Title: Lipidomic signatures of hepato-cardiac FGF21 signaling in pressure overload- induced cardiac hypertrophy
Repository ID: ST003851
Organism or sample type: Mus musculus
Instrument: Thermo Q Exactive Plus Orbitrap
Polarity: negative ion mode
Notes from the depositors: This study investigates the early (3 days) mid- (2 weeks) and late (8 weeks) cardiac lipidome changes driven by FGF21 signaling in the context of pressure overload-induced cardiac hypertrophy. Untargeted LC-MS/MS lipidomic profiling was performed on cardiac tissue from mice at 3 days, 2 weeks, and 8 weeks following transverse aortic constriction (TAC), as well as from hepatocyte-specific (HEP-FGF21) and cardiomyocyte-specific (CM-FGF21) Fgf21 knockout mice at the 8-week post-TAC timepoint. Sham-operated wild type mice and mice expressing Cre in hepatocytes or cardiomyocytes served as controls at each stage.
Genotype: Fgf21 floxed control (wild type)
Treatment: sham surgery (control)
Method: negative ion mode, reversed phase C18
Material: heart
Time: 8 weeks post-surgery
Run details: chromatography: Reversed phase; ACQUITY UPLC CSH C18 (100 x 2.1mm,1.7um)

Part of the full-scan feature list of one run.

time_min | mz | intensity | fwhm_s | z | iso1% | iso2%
13.36 | 833.6120 | 8.6e4 | 15 | - | - | -
13.36 | 621.0386 | 7.7e4 | 8 | - | - | -
13.38 | 336.8564 | 2.3e5 | 14 | - | - | -
13.38 | 246.8949 | 9.3e4 | 11 | - | - | -
13.38 | 693.0383 | 7.4e4 | 16 | - | - | -
13.38 | 675.0470 | 7.1e4 | 13 | - | - | -
13.38 | 513.0190 | 7.1e4 | 55 | - | - | -
13.38 | 397.0312 | 6.8e4 | 53 | - | - | -
13.38 | 597.0556 | 6.7e4 | 39 | - | - | -
13.40 | 240.8251 | 3.1e5 | 16 | - | - | -
13.40 | 243.8241 | 3.1e5 | 16 | - | - | -
13.40 | 217.8777 | 2.9e5 | 11 | - | - | -
13.40 | 199.8502 | 2.5e5 | 14 | - | - | -
13.40 | 210.8479 | 2.3e5 | 21 | - | - | -
13.40 | 248.8257 | 2.1e5 | 16 | - | - | -
13.40 | 201.8582 | 2.0e5 | 15 | - | - | -
13.40 | 204.8782 | 1.6e5 | 8 | - | - | -
13.40 | 209.8799 | 1.2e5 | 14 | - | - | -
13.40 | 208.8484 | 1.1e5 | 14 | - | - | -
13.40 | 850.5617 | 1.1e5 | 21 | - | - | -
13.40 | 726.5814 | 1.0e5 | 8 | - | - | -
13.40 | 184.8577 | 9.2e4 | 27 | - | - | -
13.40 | 338.8583 | 9.2e4 | 13 | - | - | -
13.40 | 212.9974 | 8.8e4 | 33 | - | - | -
13.40 | 910.6556 | 8.4e4 | 5 | - | - | -
13.40 | 216.8532 | 7.2e4 | 13 | - | - | -
13.40 | 152.8854 | 6.5e4 | 4 | - | - | -
13.40 | 537.0180 | 6.4e4 | 50 | - | - | -
13.40 | 212.8451 | 6.3e4 | 17 | - | - | -
13.40 | 223.0194 | 6.3e4 | 14 | - | - | -
13.40 | 505.0117 | 6.2e4 | 33 | - | - | -
13.41 | 804.5931 | 4.0e5 | 3 | 1 | 49 | -
13.41 | 207.8778 | 2.3e5 | 16 | - | - | -
13.41 | 242.8234 | 1.8e5 | 17 | - | - | -
13.41 | 245.8244 | 1.7e5 | 16 | - | - | -
13.41 | 334.8556 | 1.5e5 | 16 | - | - | -
13.41 | 214.9931 | 1.0e5 | 187 | - | - | -
13.41 | 171.0189 | 7.7e4 | 42 | - | - | -
13.41 | 304.8661 | 6.2e4 | 12 | - | - | -
13.41 | 224.9981 | 6.0e4 | 63 | - | - | -
13.43 | 798.6030 | 3.9e5 | 6 | 1 | 57 | -
13.43 | 942.6357 | 3.2e5 | 4 | - | - | -
13.43 | 742.5768 | 7.1e4 | 6 | - | - | -
13.43 | 353.0047 | 6.9e4 | 29 | - | - | -
13.45 | 804.5808 | 2.8e5 | 6 | - | - | -
13.45 | 912.6714 | 2.2e5 | 6 | 1 | 56 | -
13.45 | 321.0181 | 8.4e4 | 128 | - | - | -
13.45 | 714.6253 | 7.2e4 | 12 | - | - | -
13.45 | 433.0487 | 6.6e4 | 20 | - | - | -
13.47 | 848.6191 | 3.0e5 | 4 | 1 | 51 | -
13.47 | 654.5608 | 2.9e5 | 3 | - | - | -
13.47 | 577.0320 | 7.1e4 | 72 | - | - | -
13.47 | 230.9881 | 7.0e4 | 16 | - | - | -
13.47 | 219.8748 | 6.8e4 | 11 | - | - | -
13.47 | 539.0349 | 6.5e4 | 52 | - | - | -
13.47 | 557.0253 | 6.4e4 | 53 | - | - | -
13.48 | 247.8922 | 4.0e5 | 11 | - | - | -
13.48 | 171.8842 | 1.4e5 | 11 | - | - | -
13.48 | 190.8583 | 1.2e5 | 10 | - | - | -
13.48 | 850.6670 | 1.1e5 | 4 | - | - | -
13.48 | 249.8919 | 1.0e5 | 5 | - | - | -
13.48 | 332.8560 | 8.7e4 | 15 | - | - | -
13.48 | 625.0501 | 8.0e4 | 32 | - | - | -
13.48 | 827.5993 | 7.3e4 | 6 | - | - | -
13.50 | 907.6944 | 1.5e5 | 4 | 1 | 61 | -
13.50 | 367.0041 | 7.1e4 | 23 | - | - | -
13.50 | 391.0023 | 7.0e4 | 47 | - | - | -
13.53 | 844.5961 | 3.3e5 | 9 | - | - | -
13.53 | 713.6214 | 1.5e5 | 10 | - | - | -
13.53 | 1046.8642 | 8.7e4 | 8 | - | - | -
13.53 | 695.5047 | 7.6e4 | 11 | - | - | -
13.53 | 1125.8627 | 6.5e4 | 4 | - | - | -
13.53 | 207.1132 | 6.3e4 | 15 | - | - | -
13.53 | 421.0122 | 6.0e4 | 31 | - | - | -
13.53 | 545.0428 | 6.0e4 | 8 | - | - | -
13.55 | 835.6481 | 3.9e5 | 5 | 1 | 52 | 24
13.55 | 877.7030 | 3.9e5 | 5 | 1 | 44 | -
13.55 | 785.6577 | 3.5e5 | 5 | 1 | 55 | -
13.55 | 1044.8577 | 2.6e5 | 12 | - | - | -
13.55 | 785.6450 | 2.3e5 | 5 | 1 | 48 | -
13.55 | 994.6066 | 2.3e5 | 6 | 1 | 61 | -
13.55 | 1142.8475 | 2.2e5 | 9 | 1 | 40 | -
13.55 | 913.6634 | 1.7e5 | 6 | 1 | 53 | -
13.55 | 533.0428 | 8.7e4 | 33 | - | - | -
13.55 | 445.0319 | 7.3e4 | 24 | - | - | -
13.55 | 643.0412 | 7.2e4 | 53 | - | - | -
13.55 | 1111.8468 | 6.5e4 | 5 | - | - | -
13.55 | 549.0377 | 6.3e4 | 23 | - | - | -
13.56 | 637.5897 | 3.3e5 | 10 | 1 | 46 | -
13.56 | 993.6069 | 1.8e5 | 5 | - | - | -
13.56 | 824.6140 | 1.1e5 | 14 | - | - | -
13.56 | 848.6382 | 9.1e4 | 7 | - | - | -
13.56 | 726.6382 | 8.0e4 | 11 | 1 | 72 | -
13.58 | 856.6238 | 3.2e5 | 4 | 1 | 69 | -
13.58 | 874.6552 | 1.8e5 | 8 | 1 | 58 | -
13.58 | 823.6257 | 8.0e4 | 7 | - | - | -
13.58 | 751.5672 | 7.9e4 | 9 | - | - | -
13.58 | 365.0047 | 7.1e4 | 9 | - | - | -
13.58 | 353.2163 | 6.0e4 | 16 | - | - | -
13.58 | 381.0200 | 6.0e4 | 23 | - | - | -
13.59 | 640.5893 | 1.4e5 | 3 | - | - | -
13.59 | 255.0262 | 6.4e4 | 11 | - | - | -
13.62 | 304.8662 | 6.0e4 | 15 | - | - | -
13.63 | 1024.7395 | 7.4e4 | 5 | - | - | -
13.65 | 710.6315 | 2.5e5 | 5 | 1 | 57 | -
13.65 | 176.8584 | 1.4e5 | 10 | - | - | -
13.65 | 727.6217 | 1.3e5 | 4 | - | - | -
13.66 | 197.9055 | 6.7e4 | 14 | - | - | -
13.68 | 201.9400 | 4.3e5 | 257 | - | - | -
13.68 | 820.6451 | 3.7e5 | 9 | 1 | 48 | -
13.68 | 199.8502 | 2.6e5 | 8 | - | - | -
13.68 | 246.8949 | 1.5e5 | 13 | - | - | -
13.68 | 219.8748 | 1.5e5 | 13 | - | - | -
13.68 | 173.8813 | 1.0e5 | 11 | - | - | -
13.68 | 178.9768 | 6.5e4 | 13 | - | - | -
13.70 | 217.8777 | 3.7e5 | 13 | - | - | -
13.70 | 171.8842 | 2.6e5 | 13 | - | - | -
13.70 | 786.6031 | 1.4e5 | 6 | - | - | -
13.70 | 195.8544 | 9.4e4 | 13 | - | - | -
13.70 | 197.8514 | 9.1e4 | 12 | - | - | -
13.70 | 247.8988 | 7.6e4 | 11 | - | - | -
13.70 | 332.9985 | 6.4e4 | 35 | - | - | -
13.71 | 684.6156 | 3.9e5 | 6 | 1 | 48 | -
13.71 | 808.6240 | 1.7e5 | 4 | 1 | 58 | -
13.71 | 701.6060 | 1.6e5 | 5 | 1 | 53 | -
13.71 | 846.6603 | 1.3e5 | 10 | 1 | 53 | -
13.71 | 218.8774 | 1.1e5 | 14 | - | - | -
13.71 | 190.8583 | 1.1e5 | 12 | - | - | -
13.71 | 413.0058 | 6.3e4 | 20 | - | - | -
13.73 | 859.6642 | 2.1e5 | 3 | - | - | -
13.73 | 200.8504 | 6.4e4 | 14 | - | - | -
13.75 | 874.7004 | 2.6e5 | 3 | 1 | 63 | -
13.75 | 832.6246 | 1.6e5 | 4 | - | - | -
13.76 | 1055.7340 | 1.5e5 | 3 | 1 | 69 | -
13.76 | 900.6714 | 1.5e5 | 5 | 1 | 55 | -
13.76 | 249.8919 | 1.1e5 | 15 | - | - | -
13.78 | 847.6924 | 3.2e5 | 5 | 1 | 58 | -
13.78 | 792.5825 | 3.0e5 | 3 | 1 | 42 | -
13.78 | 806.6085 | 2.8e5 | 5 | 1 | 47 | -
13.78 | 336.8564 | 2.8e5 | 16 | - | - | -
13.78 | 330.8577 | 1.6e5 | 16 | - | - | -
13.78 | 245.9032 | 1.6e5 | 15 | - | - | -
13.78 | 668.5764 | 1.5e5 | 3 | - | - | -
13.78 | 1018.7429 | 8.5e4 | 3 | - | - | -
13.78 | 197.8071 | 7.8e4 | 11 | - | - | -
13.78 | 192.8554 | 7.5e4 | 11 | - | - | -
13.78 | 295.0014 | 7.4e4 | 22 | - | - | -
13.78 | 303.0075 | 6.5e4 | 38 | - | - | -
13.78 | 517.0308 | 6.0e4 | 40 | - | - | -
13.80 | 180.9724 | 7.3e4 | 60 | - | - | -
13.80 | 435.0277 | 6.4e4 | 37 | - | - | -
13.81 | 885.7079 | 1.9e5 | 5 | 1 | 42 | -
13.81 | 962.6875 | 1.7e5 | 4 | 1 | 49 | -
13.82 | 209.0925 | 6.1e4 | 8 | - | - | -
13.83 | 839.6196 | 1.3e5 | 6 | 1 | 57 | -
13.83 | 627.5518 | 7.7e4 | 33 | - | - | -
13.83 | 230.9879 | 6.5e4 | 23 | - | - | -
13.83 | 654.5804 | 6.3e4 | 7 | - | - | -
13.85 | 973.6696 | 4.0e5 | 6 | 1 | 71 | 39
13.85 | 849.6637 | 3.6e5 | 7 | 1 | 58 | 31
13.85 | 758.6078 | 2.5e5 | 7 | 1 | 47 | -
13.85 | 799.6744 | 2.5e5 | 5 | 1 | 56 | 24
13.85 | 927.6799 | 2.2e5 | 6 | 1 | 54 | -
13.85 | 1008.6222 | 1.9e5 | 6 | 1 | 62 | 39
13.85 | 746.6149 | 1.2e5 | 22 | - | - | -
13.85 | 1007.6229 | 1.2e5 | 6 | - | - | -
13.85 | 861.5947 | 7.8e4 | 8 | - | - | -
13.85 | 1139.8786 | 6.4e4 | 8 | - | - | -
13.85 | 175.0866 | 6.2e4 | 21 | - | - | -
13.86 | 799.6612 | 2.0e5 | 5 | - | - | -
13.86 | 862.6549 | 1.8e5 | 7 | 1 | 50 | -
13.86 | 746.6129 | 1.4e5 | 15 | - | - | -
13.86 | 176.8583 | 1.3e5 | 9 | - | - | -
13.86 | 583.0400 | 8.1e4 | 70 | - | - | -
13.86 | 635.0541 | 7.1e4 | 5 | - | - | -
13.86 | 1125.8633 | 6.2e4 | 6 | 1 | 71 | -
13.87 | 210.8479 | 1.6e5 | 15 | - | - | -
13.87 | 808.6244 | 1.4e5 | 5 | 1 | 64 | -
13.87 | 209.0036 | 8.5e4 | 60 | - | - | -
13.87 | 344.9983 | 6.7e4 | 9 | - | - | -
13.87 | 483.0457 | 6.1e4 | 17 | - | - | -
13.88 | 749.5885 | 3.0e5 | 3 | 1 | 62 | -
13.88 | 782.6074 | 1.7e5 | 6 | 1 | 52 | -
13.88 | 1100.7702 | 1.4e5 | 5 | 1 | 62 | -
13.88 | 212.9971 | 7.5e4 | 9 | - | - | -
13.88 | 431.0163 | 6.8e4 | 22 | - | - | -
13.88 | 609.0388 | 6.4e4 | 202 | - | - | -
13.90 | 874.6345 | 1.9e5 | 4 | 1 | 64 | -
13.90 | 218.8769 | 1.1e5 | 5 | - | - | -
13.90 | 152.8854 | 7.6e4 | 32 | - | - | -
13.90 | 915.6903 | 6.8e4 | 6 | - | - | -
13.91 | 888.6713 | 2.7e5 | 12 | 1 | 60 | -
13.91 | 1000.7392 | 1.4e5 | 5 | 1 | 65 | -
13.91 | 629.0251 | 6.9e4 | 26 | - | - | -
13.91 | 509.0245 | 6.1e4 | 36 | - | - | -
13.91 | 180.9907 | 6.1e4 | 22 | - | - | -
13.93 | 248.9955 | 7.5e4 | 16 | - | - | -
13.93 | 353.2163 | 6.0e4 | 20 | - | - | -
13.94 | 293.1796 | 1.6e5 | 31 | - | - | -
13.94 | 1026.7548 | 1.1e5 | 5 | 1 | 60 | -
13.94 | 569.0242 | 7.6e4 | 39 | - | - | -
13.95 | 682.5917 | 4.2e5 | 3 | - | - | -
13.95 | 152.9957 | 7.5e4 | 79 | - | - | -
13.95 | 453.0185 | 6.6e4 | 99 | - | - | -
13.95 | 417.0370 | 6.2e4 | 11 | - | - | -
13.97 | 199.8501 | 2.6e5 | 8 | - | - | -
13.97 | 236.9300 | 2.3e5 | 58 | - | - | -
13.97 | 698.6312 | 1.8e5 | 5 | 1 | 46 | -
13.97 | 233.9304 | 1.3e5 | 44 | - | - | -
13.97 | 938.6872 | 1.0e5 | 5 | - | - | -
13.97 | 160.9727 | 9.9e4 | 17 | - | - | -
13.97 | 551.0336 | 9.5e4 | 15 | - | - | -
13.97 | 487.0207 | 8.8e4 | 217 | - | - | -
13.97 | 212.9973 | 8.7e4 | 12 | - | - | -
13.97 | 180.8894 | 7.5e4 | 66 | - | - | -
13.97 | 515.0151 | 7.2e4 | 19 | - | - | -
13.97 | 231.0048 | 7.2e4 | 77 | - | - | -
13.97 | 267.0064 | 6.6e4 | 47 | - | - | -
13.97 | 335.0139 | 6.3e4 | 11 | - | - | -
13.98 | 1007.7336 | 4.1e5 | 5 | 1 | 49 | -
13.98 | 210.8480 | 2.0e5 | 15 | - | - | -
13.98 | 176.8582 | 1.5e5 | 9 | - | - | -
13.98 | 218.8774 | 1.3e5 | 12 | - | - | -
13.98 | 371.0153 | 1.0e5 | 54 | - | - | -
13.98 | 1011.8726 | 9.5e4 | 4 | 1 | 61 | -
13.98 | 245.0041 | 8.1e4 | 4 | - | - | -
13.98 | 403.0216 | 7.6e4 | 21 | - | - | -
13.98 | 176.9970 | 7.4e4 | 82 | - | - | -
13.98 | 182.9865 | 7.4e4 | 139 | - | - | -
13.98 | 353.0049 | 7.1e4 | 33 | - | - | -
13.98 | 301.0119 | 6.4e4 | 70 | - | - | -
13.98 | 623.0345 | 6.2e4 | 29 | - | - | -
14.00 | 203.9402 | 3.0e5 | 60 | - | - | -
14.00 | 319.0025 | 1.1e5 | 69 | - | - | -
14.00 | 176.8866 | 1.1e5 | 30 | - | - | -
14.00 | 234.9996 | 1.0e5 | 9 | - | - | -
14.00 | 172.8887 | 9.1e4 | 83 | - | - | -
14.00 | 154.9914 | 7.7e4 | 93 | - | - | -
14.00 | 232.9296 | 7.7e4 | 52 | - | - | -
14.00 | 222.9994 | 7.5e4 | 22 | - | - | -
14.00 | 483.0090 | 7.4e4 | 56 | - | - | -
14.00 | 461.0436 | 7.0e4 | 20 | - | - | -
14.00 | 615.0464 | 6.9e4 | 55 | - | - | -
14.00 | 1033.7491 | 6.8e4 | 5 | - | - | -
14.00 | 625.0502 | 6.5e4 | 20 | - | - | -
14.00 | 169.0071 | 6.4e4 | 75 | - | - | -
14.00 | 627.0290 | 6.1e4 | 35 | - | - | -
14.02 | 199.8502 | 3.2e5 | 6 | - | - | -
14.02 | 873.6799 | 3.2e5 | 4 | - | - | -
14.02 | 200.9393 | 3.1e5 | 61 | - | - | -
14.02 | 800.6188 | 1.6e5 | 8 | 1 | 47 | -
14.02 | 1076.7702 | 9.8e4 | 4 | - | - | -
14.02 | 193.9258 | 7.9e4 | 29 | - | - | -
14.02 | 230.9882 | 6.8e4 | 15 | - | - | -
14.02 | 503.0156 | 6.4e4 | 13 | - | - | -
14.02 | 231.9313 | 6.2e4 | 43 | - | - | -
14.02 | 673.0516 | 6.1e4 | 16 | - | - | -
14.03 | 248.8257 | 2.1e5 | 57 | - | - | -
14.03 | 381.0200 | 6.2e4 | 22 | - | - | -
14.04 | 1052.7708 | 1.5e5 | 5 | 1 | 51 | -
14.04 | 177.8879 | 6.2e4 | 39 | - | - | -
14.04 | 178.9768 | 6.1e4 | 21 | - | - | -
14.05 | 914.6874 | 4.0e5 | 6 | 1 | 57 | 17
14.05 | 850.6345 | 2.5e5 | 5 | 1 | 61 | -
14.07 | 861.7089 | 3.4e5 | 5 | 1 | 53 | 20
14.07 | 682.5918 | 1.5e5 | 4 | - | - | -
14.07 | 807.6018 | 1.4e5 | 4 | - | - | -
14.07 | 289.0118 | 8.0e4 | 72 | - | - | -
14.07 | 417.0175 | 6.9e4 | 106 | - | - | -
14.08 | 1057.7499 | 2.1e5 | 4 | 1 | 63 | -
14.10 | 334.8557 | 2.0e5 | 57 | - | - | -
14.10 | 467.0341 | 6.8e4 | 42 | - | - | -
14.10 | 174.8870 | 6.7e4 | 21 | - | - | -
14.11 | 338.8581 | 1.5e5 | 54 | - | - | -
14.11 | 206.9720 | 1.3e5 | 60 | - | - | -
14.12 | 242.9058 | 3.7e5 | 50 | - | - | -
14.12 | 199.8503 | 3.3e5 | 8 | - | - | -
14.12 | 245.8243 | 2.5e5 | 53 | - | - | -
14.12 | 333.8567 | 2.0e5 | 57 | - | - | -
14.13 | 240.8251 | 3.3e5 | 57 | - | - | -
14.13 | 984.7444 | 1.0e5 | 4 | 1 | 78 | -
14.14 | 330.8576 | 1.6e5 | 56 | - | - | -
14.14 | 826.6346 | 1.6e5 | 5 | 1 | 43 | -
14.14 | 221.0242 | 7.6e4 | 40 | - | - | -
14.16 | 243.8242 | 3.9e5 | 56 | - | - | -
14.17 | 694.6372 | 1.3e5 | 4 | 1 | 62 | -
14.17 | 890.6983 | 9.7e4 | 7 | 1 | 53 | -
14.18 | 668.6212 | 1.6e5 | 3 | - | - | -
14.20 | 244.8229 | 3.9e5 | 55 | - | - | -
14.20 | 1028.8640 | 1.2e5 | 13 | 1 | 72 | -
14.20 | 1125.8497 | 8.6e4 | 5 | - | - | -
14.23 | 707.6397 | 7.1e4 | 3 | - | - | -
14.25 | 712.6472 | 3.0e5 | 6 | - | - | -
14.25 | 729.6368 | 1.2e5 | 4 | - | - | -
14.27 | 794.5983 | 3.9e5 | 3 | 1 | 57 | -
14.27 | 670.5919 | 2.9e5 | 4 | 1 | 49 | -
14.27 | 210.8479 | 2.0e5 | 5 | - | - | -
14.27 | 178.8873 | 1.4e5 | 83 | - | - | -
14.27 | 784.6235 | 7.6e4 | 6 | - | - | -
14.27 | 758.6084 | 7.5e4 | 5 | - | - | -
14.28 | 218.9881 | 1.5e5 | 359 | - | - | -
14.28 | 543.0466 | 8.4e4 | 13 | - | - | -
14.28 | 335.0142 | 7.4e4 | 14 | - | - | -
14.28 | 537.0184 | 7.2e4 | 21 | - | - | -
14.28 | 389.0063 | 7.1e4 | 28 | - | - | -
14.28 | 623.0543 | 6.8e4 | 14 | - | - | -
14.28 | 481.0301 | 6.5e4 | 10 | - | - | -
14.28 | 573.0374 | 6.3e4 | 41 | - | - | -
14.30 | 173.8813 | 3.7e5 | 5 | - | - | -
14.30 | 176.8583 | 3.0e5 | 6 | - | - | -
14.30 | 746.6149 | 2.1e5 | 6 | 1 | 31 | -
14.30 | 197.8071 | 2.1e5 | 22 | - | - | -
14.30 | 249.8919 | 1.8e5 | 16 | - | - | -
14.30 | 1310.1226 | 1.7e5 | 5 | 1 | 86 | -
14.30 | 155.8644 | 1.3e5 | 5 | - | - | -
14.30 | 247.8988 | 1.3e5 | 7 | - | - | -
14.30 | 279.1716 | 1.3e5 | 10 | - | - | -
14.30 | 199.8042 | 1.2e5 | 6 | - | - | -
14.30 | 220.8725 | 1.2e5 | 7 | - | - | -
14.30 | 212.9102 | 1.0e5 | 20 | - | - | -
14.30 | 216.8532 | 9.1e4 | 63 | - | - | -
14.30 | 152.9102 | 9.1e4 | 10 | - | - | -
14.30 | 201.8472 | 9.0e4 | 6 | - | - | -
14.30 | 212.9974 | 8.3e4 | 27 | - | - | -
14.30 | 1027.8677 | 8.3e4 | 20 | - | - | -
14.30 | 423.0083 | 7.9e4 | 12 | - | - | -
14.30 | 236.8686 | 7.1e4 | 9 | - | - | -
14.30 | 251.0112 | 6.7e4 | 26 | - | - | -
14.30 | 191.0817 | 6.5e4 | 6 | - | - | -
14.30 | 401.0427 | 6.3e4 | 15 | - | - | -
14.30 | 281.0054 | 6.2e4 | 37 | - | - | -
14.31 | 199.8502 | 4.2e5 | 21 | - | - | -
14.31 | 195.8543 | 4.1e5 | 5 | - | - | -
14.31 | 170.8321 | 3.7e5 | 5 | - | - | -
14.31 | 729.6160 | 3.2e5 | 5 | 1 | 49 | -
14.31 | 161.9124 | 3.1e5 | 6 | - | - | -
14.31 | 1011.8725 | 2.8e5 | 5 | 1 | 59 | -
14.31 | 210.8479 | 2.6e5 | 6 | - | - | -
14.31 | 163.8391 | 2.6e5 | 6 | - | - | -
14.31 | 637.5896 | 2.6e5 | 5 | 1 | 46 | -
14.31 | 168.8351 | 2.5e5 | 5 | - | - | -
14.31 | 201.8582 | 2.2e5 | 55 | - | - | -
14.31 | 218.8772 | 1.9e5 | 9 | - | - | -
14.31 | 153.8674 | 1.8e5 | 5 | - | - | -
14.31 | 258.9009 | 1.7e5 | 46 | - | - | -
14.31 | 218.8751 | 1.6e5 | 6 | - | - | -
14.31 | 581.5272 | 1.6e5 | 5 | - | - | -
14.31 | 165.8362 | 1.6e5 | 5 | - | - | -
14.31 | 473.2831 | 1.6e5 | 6 | - | - | -
14.31 | 172.8291 | 1.6e5 | 5 | - | - | -
14.31 | 253.1193 | 1.5e5 | 5 | - | - | -
14.31 | 235.1086 | 1.5e5 | 6 | - | - | -
14.31 | 713.6217 | 1.5e5 | 5 | - | - | -
14.31 | 224.8707 | 1.3e5 | 5 | - | - | -
14.31 | 219.8323 | 1.3e5 | 7 | - | - | -
14.31 | 159.0552 | 1.2e5 | 8 | - | - | -
14.31 | 410.1624 | 1.2e5 | 4 | - | - | -
14.31 | 208.8485 | 1.1e5 | 17 | - | - | -
14.31 | 222.8738 | 1.0e5 | 6 | - | - | -
14.31 | 197.9056 | 9.7e4 | 20 | - | - | -
14.31 | 396.1468 | 8.8e4 | 6 | - | - | -
14.31 | 236.8415 | 8.7e4 | 8 | - | - | -
14.31 | 369.0363 | 8.5e4 | 37 | - | - | -
14.31 | 235.8437 | 8.5e4 | 7 | - | - | -
14.31 | 177.9075 | 7.7e4 | 37 | - | - | -
14.31 | 633.0375 | 7.4e4 | 30 | - | - | -
14.31 | 207.1132 | 6.9e4 | 14 | - | - | -
14.31 | 214.0980 | 6.7e4 | 21 | - | - | -
14.31 | 413.0259 | 6.4e4 | 14 | - | - | -
14.31 | 671.4673 | 6.0e4 | 23 | - | - | -
14.35 | 706.6364 | 2.0e5 | 9 | - | - | -
14.35 | 1054.7863 | 1.7e5 | 5 | 1 | 60 | -
14.35 | 209.9484 | 8.0e4 | 12 | - | - | -
14.35 | 319.0391 | 6.5e4 | 6 | - | - | -
14.36 | 1035.7649 | 1.2e5 | 7 | 1 | 71 | -
14.36 | 431.0164 | 6.1e4 | 28 | - | - | -
14.37 | 363.0095 | 6.4e4 | 10 | - | - | -
14.40 | 180.9724 | 6.2e4 | 17 | - | - | -
14.42 | 887.7239 | 1.4e5 | 7 | 1 | 50 | -
14.42 | 890.6869 | 1.3e5 | 7 | 1 | 42 | -
14.44 | 242.8234 | 2.4e5 | 57 | - | - | -
14.44 | 171.0189 | 8.0e4 | 197 | - | - | -
14.45 | 779.5995 | 2.6e5 | 5 | 1 | 79 | 26
14.45 | 289.0119 | 7.8e4 | 20 | - | - | -
14.46 | 335.8568 | 1.4e5 | 55 | - | - | -
14.46 | 1004.7707 | 7.0e4 | 4 | - | - | -
14.48 | 336.8564 | 3.0e5 | 55 | - | - | -
14.48 | 176.8584 | 1.5e5 | 8 | - | - | -
14.48 | 916.7029 | 1.2e5 | 8 | - | - | -
14.49 | 206.9417 | 3.1e5 | 23 | - | - | -
14.50 | 210.8479 | 2.0e5 | 8 | - | - | -
14.51 | 234.9292 | 1.2e5 | 22 | - | - | -
14.51 | 332.8560 | 1.2e5 | 46 | - | - | -
14.54 | 684.6075 | 3.5e5 | 4 | 1 | 49 | 29
14.54 | 828.6500 | 1.6e5 | 4 | 1 | 54 | -
14.54 | 176.8582 | 1.4e5 | 4 | - | - | -
14.54 | 230.9313 | 1.1e5 | 84 | - | - | -
14.54 | 308.9981 | 7.3e4 | 102 | - | - | -
14.55 | 232.9296 | 7.6e4 | 19 | - | - | -
14.55 | 230.9880 | 7.1e4 | 30 | - | - | -
